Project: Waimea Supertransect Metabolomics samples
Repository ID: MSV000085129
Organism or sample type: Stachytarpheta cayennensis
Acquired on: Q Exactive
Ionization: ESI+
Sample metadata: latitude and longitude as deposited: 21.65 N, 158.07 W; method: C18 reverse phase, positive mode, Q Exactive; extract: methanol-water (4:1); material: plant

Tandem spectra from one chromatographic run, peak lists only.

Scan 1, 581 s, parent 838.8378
>30%:
90.9772, 158.9642, 226.9517
10-30%:
362.9265, 430.9141
<10%:
294.9387

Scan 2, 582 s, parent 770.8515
>30%:
90.9773, 158.9643, 226.9517
10-30%:
362.9268
<10%:
294.9380, 430.9133

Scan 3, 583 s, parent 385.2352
>30%:
385.2354
10-30%:
324.3251
<10%:
80.9114, 83.0859, 127.9390, 278.0153, 287.1245, 339.3464, 345.8733

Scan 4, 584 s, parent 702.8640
>30%:
90.9772, 158.9643, 226.9517
10-30%:
362.9265
<10%:
294.9388, 430.9148

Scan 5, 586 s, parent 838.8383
>30%:
158.9643, 226.9518
10-30%:
90.9773, 362.9268, 430.9141
<10%:
294.9389

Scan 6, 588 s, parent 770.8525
>30%:
90.9772, 158.9642, 226.9517
10-30%:
362.9268
<10%:
294.9394, 430.9146

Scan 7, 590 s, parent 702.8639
>30%:
90.9772, 158.9642, 226.9517
10-30%:
362.9262
<10%:
294.9387, 430.9142

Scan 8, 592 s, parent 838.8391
>30%:
90.9773, 158.9643, 226.9517
10-30%:
362.9266, 430.9140
<10%:
294.9402

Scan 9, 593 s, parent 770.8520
>30%:
90.9772, 158.9643, 226.9517
10-30%:
362.9268
<10%:
294.9382, 430.9141

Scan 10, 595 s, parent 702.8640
>30%:
90.9772, 158.9643, 226.9517
10-30%:
362.9266
<10%:
294.9394, 430.9141

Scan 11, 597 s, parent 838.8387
>30%:
90.9772, 158.9642, 226.9516
10-30%:
362.9267, 430.9141
<10%:
294.9380, 498.8995

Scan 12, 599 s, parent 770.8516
>30%:
90.9772, 158.9643, 226.9518
10-30%:
362.9266
<10%:
294.9390, 430.9149

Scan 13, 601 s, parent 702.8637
>30%:
90.9773, 158.9643, 226.9517
10-30%:
362.9265
<10%:
294.9391, 430.9143

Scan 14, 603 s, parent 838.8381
>30%:
90.9773, 158.9643, 226.9517
10-30%:
362.9264, 430.9143
<10%:
294.9384, 498.9019

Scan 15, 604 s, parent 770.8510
>30%:
90.9772, 158.9642, 226.9516
10-30%:
362.9265
<10%:
294.9397, 430.9148

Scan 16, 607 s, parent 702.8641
>30%:
90.9772, 158.9642, 226.9517
10-30%:
362.9264
<10%:
294.9391, 430.9142

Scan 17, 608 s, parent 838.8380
>30%:
90.9773, 158.9643, 226.9517
10-30%:
362.9265, 430.9144
<10%:
294.9398

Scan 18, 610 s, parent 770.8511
>30%:
90.9772, 158.9643, 226.9517
10-30%:
362.9263
<10%:
294.9377, 430.9143

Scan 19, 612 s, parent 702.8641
>30%:
90.9772, 158.9643, 226.9517
10-30%:
362.9268
<10%:
294.9393, 430.9144

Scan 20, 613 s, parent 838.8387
>30%:
90.9772, 158.9643, 226.9517
10-30%:
362.9265, 430.9138
<10%:
294.9396

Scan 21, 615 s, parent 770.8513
>30%:
90.9773, 158.9643, 226.9518
10-30%:
362.9264
<10%:
294.9388, 430.9138

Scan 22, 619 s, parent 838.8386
>30%:
90.9773, 158.9643, 226.9518
10-30%:
362.9266, 430.9147
<10%:
294.9383

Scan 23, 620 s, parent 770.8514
>30%:
90.9773, 158.9643, 226.9518
10-30%:
362.9266
<10%:
294.9393, 430.9142

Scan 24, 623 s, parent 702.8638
>30%:
90.9773, 158.9643, 226.9518
10-30%:
362.9268
<10%:
294.9391, 430.9138

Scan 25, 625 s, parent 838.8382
>30%:
158.9643, 226.9517
10-30%:
90.9772, 362.9263, 430.9140
<10%:
294.9398

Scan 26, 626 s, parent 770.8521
>30%:
90.9772, 158.9642, 226.9516
10-30%:
362.9265
<10%:
294.9389, 430.9148

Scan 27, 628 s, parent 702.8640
>30%:
90.9773, 158.9643, 226.9518
10-30%:
362.9269
<10%:
294.9388, 430.9142

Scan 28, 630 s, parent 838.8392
>30%:
90.9772, 158.9642, 226.9517
10-30%:
362.9267, 430.9141
<10%:
294.9384

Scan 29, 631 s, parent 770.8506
>30%:
90.9773, 158.9642, 226.9517
10-30%:
362.9268
<10%:
294.9386, 430.9151

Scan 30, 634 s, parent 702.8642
>30%:
90.9773, 158.9643, 226.9517
10-30%:
362.9266
<10%:
294.9396, 430.9142
